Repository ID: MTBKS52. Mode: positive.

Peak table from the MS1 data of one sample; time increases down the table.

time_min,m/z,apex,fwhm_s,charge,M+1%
13.56,126.984,8.1e0,8,-,-
13.58,604.636,1.0e1,4,-,-
13.59,552.557,1.9e1,3,-,-
13.60,183.958,2.0e1,3,-,-
13.60,166.966,8.2e0,4,-,-
13.61,141.979,4.4e1,4,-,-
13.61,153.962,2.4e1,5,-,-
13.62,112.522,5.3e1,14,-,-
13.62,113.968,2.3e1,6,-,-
13.62,108.019,1.1e1,7,-,-
13.65,158.968,4.2e1,7,-,-
13.65,568.598,1.2e1,6,-,-
13.65,606.568,8.1e0,2,-,-
13.67,144.985,2.3e1,4,-,-
13.67,101.012,1.0e1,8,-,-
13.67,110.020,5.2e1,16,-,-
13.69,100.014,2.5e1,7,-,-
13.71,443.350,1.9e1,4,-,-
13.71,272.888,1.0e1,5,-,-
13.72,154.974,5.2e1,8,-,-
13.72,140.953,1.7e1,4,-,-
13.72,268.901,5.1e0,7,-,-
13.72,385.283,1.4e1,4,-,-
13.73,479.420,8.1e0,4,-,-
13.74,291.901,8.3e0,5,-,-
13.75,185.997,1.6e1,5,-,-
13.75,648.637,1.2e1,4,-,-
13.75,465.416,8.1e0,4,-,-
13.76,143.963,7.2e1,12,-,-
13.76,110.515,8.3e0,7,-,-
13.76,196.988,8.1e0,4,-,-
13.77,139.989,5.8e1,12,-,-
13.77,142.987,2.6e1,4,-,-
13.77,153.972,1.6e1,5,-,-
13.77,511.518,9.9e0,3,-,-
13.78,110.022,5.0e1,6,-,-
13.78,140.950,1.3e1,2,-,-
13.78,221.996,6.3e0,3,-,-
13.80,186.981,8.2e1,4,-,-
13.80,139.994,5.8e1,5,-,-
13.80,100.011,1.7e1,3,-,-
13.81,111.524,9.1e1,23,-,-
13.81,140.996,4.4e1,4,-,-
13.81,622.619,1.1e1,3,-,-
13.81,180.981,9.1e0,4,-,-
13.83,100.511,6.8e1,31,-,-
13.83,580.583,1.9e1,5,-,-
13.83,439.411,7.1e0,5,-,-
13.83,112.520,5.0e1,13,-,-
13.83,113.018,4.8e1,10,-,-
13.83,751.505,1.4e1,4,-,-
13.84,172.978,1.2e1,5,-,-
13.85,143.966,8.2e1,7,-,-
13.85,115.961,1.0e1,6,-,-
13.87,284.901,2.9e1,5,-,-
13.87,443.341,1.7e1,4,-,-
13.88,111.522,6.9e1,4,-,-
13.88,110.024,4.9e1,3,-,-
13.88,313.907,1.5e1,4,-,-
13.89,101.074,3.9e1,9,-,-
13.91,143.963,6.8e1,4,-,-
13.91,102.033,8.3e0,5,-,-
13.92,512.525,1.1e1,5,-,-
13.93,139.994,6.6e1,13,-,-
13.93,429.313,1.1e1,4,-,-
13.94,165.986,2.7e1,4,-,-
13.94,424.385,1.2e1,4,-,-
13.94,562.531,1.4e1,4,-,-
13.95,224.999,3.2e1,2,-,-
13.95,188.974,1.8e1,5,-,-
13.95,619.434,1.6e1,6,-,-
13.95,518.459,1.3e1,3,-,-
13.95,108.019,1.2e1,3,-,-
13.96,478.435,2.4e1,5,-,-
13.97,632.583,1.9e1,5,-,-
13.98,478.453,2.4e1,7,-,-
13.99,112.520,5.6e1,11,-,-
13.99,100.014,2.1e1,9,-,-
13.99,186.985,9.4e1,9,-,-
13.99,534.517,1.7e1,4,-,-
14.02,452.460,1.6e1,3,-,-
14.03,540.579,1.8e1,5,-,-
14.04,101.070,4.1e1,5,-,-
14.05,144.995,2.1e1,4,-,-
14.05,676.674,5.1e0,3,-,-
14.05,102.517,7.8e0,5,-,-
14.06,143.966,7.3e1,6,-,-
14.06,113.016,4.6e1,11,-,-
14.06,632.612,1.7e1,5,-,-
14.06,666.679,7.1e0,4,-,-
14.07,486.111,5.2e1,4,-,-
14.07,578.568,2.9e1,5,-,-
14.09,111.522,7.6e1,9,-,-
14.09,110.022,4.3e1,9,-,-
14.09,142.997,2.3e1,3,-,-
14.10,154.975,3.8e1,6,-,-
14.11,100.512,7.0e1,40,-,-
14.11,638.682,1.1e1,3,-,-
14.12,486.124,5.3e1,5,-,-
14.12,195.999,2.6e1,6,-,-
